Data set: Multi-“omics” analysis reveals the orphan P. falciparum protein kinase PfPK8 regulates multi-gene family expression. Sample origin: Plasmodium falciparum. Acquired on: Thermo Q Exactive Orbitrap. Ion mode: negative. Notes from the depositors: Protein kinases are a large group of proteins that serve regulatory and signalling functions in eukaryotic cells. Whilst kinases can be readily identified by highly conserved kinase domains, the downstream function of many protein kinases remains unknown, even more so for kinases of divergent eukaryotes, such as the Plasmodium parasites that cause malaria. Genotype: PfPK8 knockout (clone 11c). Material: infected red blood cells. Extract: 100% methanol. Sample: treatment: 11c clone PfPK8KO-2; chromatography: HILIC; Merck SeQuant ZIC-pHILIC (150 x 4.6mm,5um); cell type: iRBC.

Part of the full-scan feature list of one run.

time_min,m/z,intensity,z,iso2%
28.40,112.973,1.5e5,-,-
28.42,677.621,2.2e5,-,-
28.42,513.411,1.5e5,-,-
28.42,453.306,1.2e5,-,-
28.43,777.454,1.7e5,-,-
28.43,256.265,1.1e5,-,-
28.45,282.252,3.8e5,-,-
28.45,471.319,7.7e4,-,-
28.45,112.833,6.2e4,-,-
28.47,112.994,4.2e5,-,-
28.47,227.239,3.4e5,-,-
28.47,451.397,3.4e5,-,-
28.47,255.277,2.2e5,-,-
28.47,455.324,2.1e5,-,-
28.47,451.244,2.0e5,-,-
28.47,199.145,1.9e5,-,-
28.47,715.470,1.6e5,-,-
28.47,482.831,1.1e5,-,-
28.47,228.143,6.1e4,-,-
28.48,713.474,4.3e5,-,-
28.48,242.221,3.0e5,-,-
28.48,277.217,2.8e5,-,-
28.48,203.869,2.6e5,-,-
28.48,295.228,1.8e5,-,-
28.48,596.422,1.6e5,-,-
28.48,989.672,1.6e5,-,-
28.48,738.512,8.5e4,-,-
28.48,716.526,6.5e4,-,-
28.50,680.507,4.0e5,-,-
28.50,301.239,3.3e5,-,-
28.50,693.492,3.2e5,1,-
28.50,903.666,3.2e5,1,-
28.50,966.669,2.7e5,-,-
28.50,483.319,1.9e5,-,-
28.50,524.358,9.3e4,-,-
28.51,213.012,4.4e5,-,-
28.51,137.941,3.6e5,-,-
28.51,230.155,3.0e5,-,-
28.51,513.832,2.9e5,-,-
28.51,468.327,2.8e5,-,-
28.51,229.171,2.6e5,-,-
28.51,213.078,2.0e5,-,-
28.51,465.308,1.8e5,-,-
28.51,264.160,1.7e5,-,-
28.51,297.219,1.6e5,-,-
28.51,213.150,1.0e5,-,-
28.51,431.252,8.5e4,-,-
28.53,111.020,3.7e5,-,-
28.53,299.259,3.6e5,-,-
28.53,230.210,9.4e4,-,-
28.54,595.418,4.2e5,-,-
28.54,482.331,3.7e5,-,-
28.54,142.124,2.6e5,-,-
28.54,749.490,2.5e5,-,-
28.54,401.256,2.3e5,-,-
28.54,121.041,1.1e5,-,-
28.54,160.077,1.0e5,-,-
28.54,657.419,9.9e4,-,-
28.54,339.230,8.6e4,-,-
28.54,133.066,8.2e4,-,-
28.56,248.080,3.5e5,-,-
28.56,777.521,3.1e5,-,-
28.56,717.484,3.1e5,1,-
28.56,225.185,2.9e5,-,-
28.56,298.156,2.4e5,-,-
28.56,309.174,1.9e5,-,-
28.56,250.145,1.8e5,-,-
28.56,198.186,1.7e5,-,-
28.56,378.265,9.2e4,-,-
28.56,145.051,8.2e4,-,-
28.56,185.082,6.5e4,-,-
28.57,269.212,4.3e5,-,-
28.57,496.307,2.0e5,-,-
28.57,481.332,1.7e5,-,-
28.57,327.229,1.6e5,-,-
28.57,529.324,1.3e5,-,-
28.59,763.505,4.0e5,1,-
28.59,205.867,2.2e5,-,-
28.59,245.150,1.6e5,-,-
28.59,863.565,1.4e5,-,-
28.59,990.675,9.2e4,-,-
28.59,267.233,9.0e4,-,-
28.60,198.059,2.3e5,-,-
28.60,266.151,2.0e5,-,-
28.62,227.240,4.3e5,-,-
28.62,212.835,2.7e5,-,-
28.62,451.830,1.9e5,-,-
28.62,115.940,7.9e4,-,-
28.62,750.492,5.3e4,-,-
28.64,353.201,1.2e5,-,-
28.65,227.170,3.3e5,-,-
28.65,214.833,2.3e5,-,-
28.65,677.401,2.0e5,-,-
28.65,255.196,1.8e5,-,-
28.65,755.493,1.7e5,-,-
28.65,228.230,1.7e5,-,-
28.65,216.830,1.3e5,-,-
28.65,187.098,1.2e5,-,-
28.65,170.155,1.1e5,-,-
28.67,451.277,2.8e5,-,-
28.68,383.230,1.2e5,-,-
28.68,114.933,5.2e4,-,-
28.71,223.145,9.2e4,-,-
28.71,155.083,8.4e4,-,-
28.73,112.978,4.1e5,-,-
28.73,255.205,3.6e5,-,-
28.73,125.900,3.3e5,-,-
28.73,451.263,2.7e5,-,-
28.73,214.833,2.6e5,-,-
28.73,112.998,2.0e5,-,-
28.73,739.358,1.1e5,-,-
28.73,127.897,9.8e4,-,-
28.73,223.798,9.1e4,-,-
28.74,212.835,2.2e5,-,-
28.74,461.250,9.5e4,-,-
28.74,743.506,7.4e4,-,-
28.74,716.466,7.0e4,-,-
28.74,221.800,6.9e4,-,-
28.76,699.479,4.1e5,1,-
28.76,761.480,3.3e5,-,-
28.76,775.472,8.0e4,-,-
28.78,473.311,4.0e5,-,-
28.78,112.993,4.0e5,-,-
28.78,777.455,1.4e5,-,-
28.79,739.638,9.3e4,-,-
28.79,225.115,9.3e4,-,-
28.79,495.324,7.1e4,-,-
28.79,312.236,6.1e4,-,-
28.81,535.313,1.2e5,-,-
28.82,474.314,1.3e5,-,-
28.82,783.462,9.6e4,-,-
28.82,112.999,8.3e4,-,-
28.84,112.994,4.2e5,-,-
28.84,100.986,2.6e5,-,-
28.84,762.482,1.7e5,-,-
28.84,288.156,6.7e4,-,-
28.84,778.457,4.8e4,-,-
28.84,340.261,4.8e4,-,-
28.85,462.246,7.6e4,-,-
28.85,194.869,5.5e4,-,-
28.87,89.024,1.9e5,-,-
28.87,371.219,8.6e4,-,-
28.87,551.285,6.5e4,-,-
28.89,839.453,4.7e4,-,-
28.90,149.097,6.2e4,-,-
28.90,799.436,6.1e4,-,-
28.92,163.113,8.8e4,-,-
28.92,495.292,6.5e4,-,-
28.94,716.525,8.6e4,-,-
28.94,227.130,7.3e4,-,-
28.97,196.867,5.1e4,-,-
28.97,205.832,4.7e4,-,-
28.98,132.868,5.2e4,-,-
29.03,229.109,3.1e5,1,-
29.05,163.051,1.5e5,1,-
29.08,112.979,2.4e5,-,-
29.11,120.046,5.6e4,-,-
29.15,745.560,7.8e4,-,-
29.20,112.994,3.0e5,-,-
29.21,214.118,6.3e4,-,-
29.28,112.977,3.2e5,-,-
29.28,112.999,8.4e4,-,-
29.30,112.996,1.2e5,-,-
29.43,93.034,1.3e5,-,-
29.46,134.865,4.7e4,-,-
29.51,112.994,2.8e5,-,-
29.63,112.999,7.9e4,-,-
29.65,112.978,2.6e5,-,-
29.68,150.002,8.9e4,-,-
29.75,255.205,4.6e4,-,-
29.77,112.978,2.9e5,-,-
29.88,112.994,2.3e5,-,-
29.90,112.972,7.8e4,-,-
29.95,113.000,5.2e4,-,-
30.12,89.024,1.5e5,-,-
30.15,112.979,1.4e5,-,-
30.15,112.973,6.8e4,-,-
30.20,112.977,2.9e5,-,-
30.20,112.996,2.0e5,-,-
30.20,227.178,5.1e4,-,-
30.27,149.018,6.3e4,-,-
30.32,112.994,2.8e5,-,-
30.35,112.999,9.1e4,-,-
30.37,101.061,1.5e5,-,-
30.38,112.977,2.5e5,-,-
30.45,112.995,2.2e5,-,-
30.57,112.994,2.6e5,-,-
30.57,112.975,1.8e5,-,-
30.63,112.994,2.7e5,-,-
30.63,227.225,5.5e4,-,-
30.63,255.261,5.1e4,-,-
30.70,112.994,2.9e5,-,-
30.81,113.000,7.9e4,-,-
30.88,112.977,2.6e5,-,-
30.88,227.178,4.5e4,-,-
30.93,111.020,2.8e5,-,-
31.15,112.994,2.9e5,-,-
31.15,112.976,2.0e5,-,-
31.25,101.061,1.7e5,-,-
31.26,255.261,5.6e4,-,-
31.31,112.999,6.2e4,-,-
31.33,112.996,1.4e5,-,-
31.43,112.992,1.6e5,-,-
31.45,255.204,4.8e4,-,-
31.49,112.996,1.6e5,-,-
31.49,87.045,4.9e4,-,-
31.68,223.798,5.1e4,-,-
31.70,112.994,2.8e5,-,-
31.70,112.975,1.7e5,-,-
31.70,112.972,7.1e4,-,-
31.83,112.976,2.7e5,-,-
31.83,112.999,7.7e4,-,-
